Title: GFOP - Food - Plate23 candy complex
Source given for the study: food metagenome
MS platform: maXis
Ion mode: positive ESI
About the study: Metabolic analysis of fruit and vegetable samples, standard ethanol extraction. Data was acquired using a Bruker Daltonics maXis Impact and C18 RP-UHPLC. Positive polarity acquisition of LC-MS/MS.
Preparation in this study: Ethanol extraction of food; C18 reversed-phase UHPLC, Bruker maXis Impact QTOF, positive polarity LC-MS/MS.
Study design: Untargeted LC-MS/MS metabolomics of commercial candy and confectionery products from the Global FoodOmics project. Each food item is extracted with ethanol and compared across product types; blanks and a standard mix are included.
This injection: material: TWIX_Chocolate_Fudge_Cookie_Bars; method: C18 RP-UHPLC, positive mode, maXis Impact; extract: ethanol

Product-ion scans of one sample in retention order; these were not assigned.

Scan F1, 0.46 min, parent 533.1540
86.095	9
127.034	5
145.045	10
182.033	18
189.122	20
190.108	5
191.036	58
200.043	72
207.027	6
219.018	8
229.027	17
241.026	9
247.035	6
249.021	6
255.042	6
261.024	16
263.060	9
272.064	60
273.068	6
279.037	28
281.069	100
282.078	8
283.038	5
289.044	7
291.037	9
311.066	6
313.056	13
321.048	13
329.082	7
331.057	15
332.063	7
362.096	25
399.076	10
531.274	6

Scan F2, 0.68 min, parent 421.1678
127.036	3
138.067	4
153.050	3
181.071	18
224.084	2
225.161	8
239.096	2
240.080	2
242.098	100
242.186	16
243.101	9
243.186	4
244.058	2
245.099	3
385.094	13
386.098	4
403.104	79
404.106	13
405.099	14
419.153	47
421.167	36

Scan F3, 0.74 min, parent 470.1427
129.102	2
138.065	7
181.071	100
182.073	10
209.050	3
218.054	3
219.018	6
237.027	11
255.038	15
263.051	2
273.049	22
289.125	2
293.063	18
399.084	7
400.083	3
403.108	8
405.102	8
406.100	2
417.094	38
418.095	5
421.110	4
423.112	3

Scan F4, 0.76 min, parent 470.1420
138.064	11
139.038	4
181.071	100
182.073	8
209.050	4
219.019	4
225.035	3
255.038	18
271.079	3
273.050	20
274.054	3
293.063	35
311.077	8
317.089	3
374.084	4
399.085	6
403.106	4
405.099	5
405.141	3
417.095	27
418.097	5
421.107	3
423.116	5
435.106	3
468.184	5

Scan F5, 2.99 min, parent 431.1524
130.048	4
287.108	13
288.110	4
329.116	7
369.153	38
370.149	7
371.163	18
373.145	5
431.154	100

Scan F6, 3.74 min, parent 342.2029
86.095	9
117.031	4
135.043	21
136.072	4
145.026	20
147.042	30
163.037	100
164.044	4
183.111	4
185.166	4
192.095	4

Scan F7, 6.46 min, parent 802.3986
122.059	5
134.060	3
140.068	7
152.069	28
153.073	3
170.079	4
188.091	8
206.101	4
220.035	8
250.043	2
294.072	9
337.273	87
338.278	19
339.280	3
350.143	4
368.153	3
478.294	8
538.294	19
539.296	5
556.303	100
557.308	32
558.310	7
568.302	4
586.318	17
587.322	5
604.325	12
605.326	4
766.376	10
767.371	3
784.387	4
802.397	8

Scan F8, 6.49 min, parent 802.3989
122.058	8
140.070	10
141.076	2
152.068	13
170.077	4
188.091	8
206.101	2
220.036	12
250.047	4
276.062	3
294.076	7
337.273	94
338.276	25
339.286	3
350.148	5
368.156	4
478.293	7
538.293	18
539.292	7
556.302	100
557.306	31
558.305	7
568.312	2
586.318	15
587.320	6
604.323	9
605.329	4
622.341	3
766.374	4
784.394	2
785.409	2
802.392	7

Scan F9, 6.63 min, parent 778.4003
122.061	4
134.060	6
140.068	8
152.069	18
170.080	6
188.092	11
206.101	3
220.036	11
250.046	3
294.071	8
313.273	89
314.275	14
315.278	3
350.140	5
368.157	5
454.292	8
514.292	18
515.297	5
532.305	100
533.306	25
534.312	5
535.317	3
544.316	3
562.315	17
563.317	6
580.323	14
581.329	2
582.338	2
598.338	4
742.389	7
743.376	3
744.383	2
760.381	5
778.400	8

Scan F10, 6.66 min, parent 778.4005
122.059	5
140.068	6
152.068	9
188.092	7
220.031	4
294.073	9
313.272	94
314.277	12
350.147	5
365.107	4
368.143	3
454.292	4
514.295	21
515.310	5
532.305	100
533.307	21
534.308	4
562.314	14
598.334	4
616.341	4
742.382	5
743.381	5
778.402	7

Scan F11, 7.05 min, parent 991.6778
104.106	9
184.071	17
459.248	4
478.330	5
496.341	100
497.343	32
498.343	6
518.324	8
519.328	3
991.673	13

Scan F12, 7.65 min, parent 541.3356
104.107	12
279.040	5
341.305	9
365.106	4
487.279	17
541.334	100

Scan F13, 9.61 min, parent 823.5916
184.074	13
365.105	5
525.331	18
526.346	4
823.593	100

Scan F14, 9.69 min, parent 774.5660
184.027	2
184.072	100
185.075	4
195.007	4
365.114	3
579.531	2
603.541	2
615.503	7
616.501	3
633.584	8
634.587	3
756.548	11
757.560	6
758.562	2
771.644	15
772.653	11

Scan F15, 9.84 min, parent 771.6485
184.072	100
185.075	7
192.004	5
195.001	20
365.111	7
467.406	7
468.416	4
489.390	4
577.519	5
579.535	7
603.545	4
633.582	19
634.583	4
756.552	4
771.649	75

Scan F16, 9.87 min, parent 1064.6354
152.069	4
220.035	14
250.046	3
263.235	2
268.056	2
430.112	2
448.122	4
466.133	9
599.505	100
600.506	42
601.510	9
818.533	16
819.537	10
820.540	3
848.541	2
866.560	3
1028.617	3
1029.612	2
1064.629	7

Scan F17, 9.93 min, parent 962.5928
681.346	9
682.348	3
683.362	7
684.362	4
736.530	2
797.662	2
962.590	100

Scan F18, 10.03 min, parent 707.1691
149.043	6
167.055	3
223.064	12
224.064	8
225.052	4
226.040	3
281.053	4
285.006	7
286.004	3
287.009	7
299.062	10
300.059	5
301.056	8
341.014	3
343.010	4
355.071	16
356.069	8
357.069	17
358.063	5
359.024	5
360.023	3
361.027	6
365.104	14
371.102	7
373.101	5
431.089	4
605.552	3
606.560	5
707.168	100

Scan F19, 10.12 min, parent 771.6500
184.073	30
195.002	15
265.248	4
284.812	3
365.105	4
467.411	5
468.410	5
489.393	9
493.423	5
494.427	5
515.412	4
577.523	5
579.536	4
599.496	5
604.540	4
633.584	10
771.647	100

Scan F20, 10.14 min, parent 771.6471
123.111	3
184.072	17
195.002	5
335.256	7
465.391	3
467.411	9
489.393	4
493.427	5
515.407	3
577.516	4
579.530	4
599.504	6
613.476	4
633.582	12
634.579	4
771.651	100

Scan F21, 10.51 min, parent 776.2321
147.065	5
149.042	10
167.056	11
184.071	18
195.001	11
221.087	6
223.062	39
224.065	11
225.045	12
281.048	12
282.048	5
285.010	22
286.007	6
297.080	14
299.061	50
300.065	14
341.012	14
355.069	100
356.069	36
357.067	18
358.072	9
359.026	42
360.036	5
361.029	9
371.099	32
372.102	12
373.090	11
374.084	5
429.089	16
430.088	8
445.119	11
446.121	6
503.102	6
772.652	27
773.658	17
774.658	10

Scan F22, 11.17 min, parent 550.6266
298.347	6
550.630	100

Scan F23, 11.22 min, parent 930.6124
417.250	3
533.329	3
591.367	5
649.420	3
707.459	3
719.469	3
762.512	3
763.506	3
765.502	3
928.148	5
930.621	100

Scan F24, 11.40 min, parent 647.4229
627.625	10
628.621	8
632.099	12
632.418	8
647.425	100

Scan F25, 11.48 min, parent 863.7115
583.466	12
584.472	6
797.659	8
798.664	3
863.713	100

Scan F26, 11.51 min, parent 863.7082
303.226	3
583.474	8
584.471	4
639.505	2
797.663	5
798.661	3
863.709	100

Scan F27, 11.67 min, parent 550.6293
550.628	100

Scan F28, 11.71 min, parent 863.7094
303.233	1
583.468	8
584.476	3
585.471	1
797.657	3
798.664	1
863.711	100

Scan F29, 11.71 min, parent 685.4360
670.785	5
685.434	100

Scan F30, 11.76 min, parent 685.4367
685.437	100
